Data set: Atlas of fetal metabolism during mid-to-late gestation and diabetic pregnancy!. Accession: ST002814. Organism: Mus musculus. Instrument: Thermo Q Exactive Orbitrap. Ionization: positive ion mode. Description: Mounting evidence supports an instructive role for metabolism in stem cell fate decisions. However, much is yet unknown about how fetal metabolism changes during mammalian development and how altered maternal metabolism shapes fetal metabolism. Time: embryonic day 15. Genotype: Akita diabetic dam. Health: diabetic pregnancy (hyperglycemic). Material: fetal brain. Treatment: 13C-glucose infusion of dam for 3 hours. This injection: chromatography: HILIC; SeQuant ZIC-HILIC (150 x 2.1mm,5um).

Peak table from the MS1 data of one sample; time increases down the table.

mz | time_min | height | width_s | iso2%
328.0733 | 11.05 | 1.3e5 | 17 | -
306.0739 | 11.05 | 1.3e5 | 17 | -
298.1859 | 11.05 | 4.2e4 | 34 | -
103.0867 | 11.05 | 2.5e4 | 34 | -
344.0472 | 11.05 | 2.5e4 | 13 | -
263.0860 | 11.05 | 2.3e4 | 17 | -
189.1856 | 11.05 | 2.3e4 | 17 | -
539.1605 | 11.05 | 1.9e4 | 17 | -
189.1519 | 11.05 | 1.7e4 | 21 | -
409.1544 | 11.05 | 1.5e4 | 13 | -
440.9603 | 11.05 | 8.7e3 | 45 | -
372.0334 | 11.05 | 7.9e3 | 13 | -
175.1434 | 11.10 | 4.4e4 | 28 | -
464.0791 | 11.10 | 2.5e4 | 21 | -
402.2248 | 11.10 | 1.4e4 | 14 | -
328.0562 | 11.10 | 1.3e4 | 14 | -
213.1208 | 11.10 | 9.7e3 | 55 | -
274.1748 | 11.10 | 7.8e3 | 80 | -
112.0868 | 11.16 | 6.1e4 | 366 | -
344.1832 | 11.16 | 3.7e4 | 24 | -
133.0557 | 11.16 | 1.8e4 | 21 | -
218.9833 | 11.16 | 1.7e4 | 118 | -
116.0567 | 11.16 | 7.9e3 | 18 | -
206.0545 | 11.16 | 7.9e3 | 97 | -
160.1326 | 11.16 | 7.7e3 | 111 | -
157.0853 | 11.16 | 7.0e3 | 76 | -
392.2855 | 11.16 | 5.8e3 | 70 | -
424.0999 | 11.22 | 5.9e4 | 21 | -
155.0784 | 11.22 | 3.8e4 | 24 | -
134.0939 | 11.22 | 2.4e4 | 24 | -
163.1071 | 11.22 | 2.0e4 | 35 | -
257.1515 | 11.22 | 1.7e4 | 42 | -
177.0603 | 11.22 | 1.4e4 | 24 | -
70.0656 | 11.22 | 1.3e4 | 24 | -
446.0820 | 11.22 | 1.2e4 | 18 | -
387.1379 | 11.22 | 1.0e4 | 24 | -
434.9829 | 11.22 | 9.7e3 | 18 | -
371.0118 | 11.22 | 6.1e3 | 17 | -
177.0859 | 11.22 | 5.8e3 | 25 | -
133.1126 | 11.28 | 2.5e4 | 24 | -
217.9491 | 11.28 | 1.8e4 | 87 | -
338.0700 | 11.28 | 1.2e4 | 18 | -
214.6458 | 11.28 | 1.0e4 | 25 | -
332.0522 | 11.28 | 1.0e4 | 108 | -
158.9215 | 11.34 | 1.1e4 | 76 | -
239.9313 | 11.34 | 9.1e3 | 67 | -
215.1629 | 11.34 | 8.4e3 | 97 | -
205.1539 | 11.34 | 7.6e3 | 18 | -
200.1638 | 11.34 | 6.3e3 | 80 | -
183.9740 | 11.34 | 5.5e3 | 60 | -
142.9476 | 11.40 | 7.2e4 | 90 | -
235.1636 | 11.40 | 1.6e4 | 28 | -
354.0342 | 11.40 | 9.2e3 | 84 | -
459.6151 | 11.40 | 7.9e3 | 14 | -
260.0094 | 11.40 | 6.8e3 | 66 | -
252.0475 | 11.40 | 5.1e3 | 18 | -
203.0058 | 11.46 | 2.8e4 | 94 | -
240.9240 | 11.46 | 6.2e3 | 77 | -
81.0173 | 11.46 | 5.9e3 | 53 | -
369.2478 | 11.52 | 1.8e5 | 28 | -
100.1122 | 11.52 | 6.6e4 | 49 | -
358.0281 | 11.52 | 6.6e4 | 21 | -
185.1278 | 11.52 | 4.0e4 | 32 | -
406.1438 | 11.52 | 1.3e4 | 18 | -
231.1428 | 11.52 | 6.0e3 | 38 | -
357.2478 | 11.57 | 1.9e5 | 28 | -
598.0653 | 11.57 | 1.4e5 | 21 | 11
603.0216 | 11.57 | 4.2e4 | 21 | -
179.1278 | 11.57 | 3.8e4 | 28 | -
405.0076 | 11.57 | 2.5e4 | 17 | -
625.0032 | 11.57 | 1.8e4 | 17 | -
422.0340 | 11.57 | 1.4e4 | 17 | -
601.0750 | 11.57 | 1.3e4 | 17 | -
161.1194 | 11.57 | 1.2e4 | 24 | -
115.0753 | 11.57 | 5.8e3 | 46 | -
112.0756 | 11.57 | 5.6e3 | 28 | -
152.0700 | 11.57 | 5.2e3 | 49 | -
447.3445 | 11.57 | 5.1e3 | 39 | -
212.0127 | 11.63 | 6.1e4 | 14 | -
161.0731 | 11.63 | 2.7e4 | 21 | -
161.1046 | 11.63 | 2.5e4 | 28 | -
174.1594 | 11.63 | 1.4e4 | 28 | -
499.0775 | 11.63 | 1.2e4 | 14 | -
104.0425 | 11.63 | 9.2e3 | 67 | -
185.9897 | 11.63 | 8.1e3 | 67 | -
545.9617 | 11.63 | 7.9e3 | 25 | -
96.9574 | 11.63 | 7.8e3 | 67 | -
198.1228 | 11.63 | 7.1e3 | 83 | -
180.9033 | 11.63 | 6.5e3 | 70 | -
213.1226 | 11.63 | 6.2e3 | 32 | -
140.0207 | 11.63 | 6.1e3 | 63 | -
314.1777 | 11.63 | 5.4e3 | 32 | -
372.2144 | 11.69 | 1.1e5 | 21 | -
523.9957 | 11.69 | 9.4e4 | 28 | -
144.1014 | 11.69 | 3.0e4 | 35 | -
161.1209 | 11.69 | 2.4e4 | 28 | -
161.1223 | 11.69 | 2.0e4 | 21 | -
562.9913 | 11.69 | 1.7e4 | 21 | -
218.1491 | 11.69 | 1.5e4 | 28 | -
586.9916 | 11.69 | 1.3e4 | 25 | -
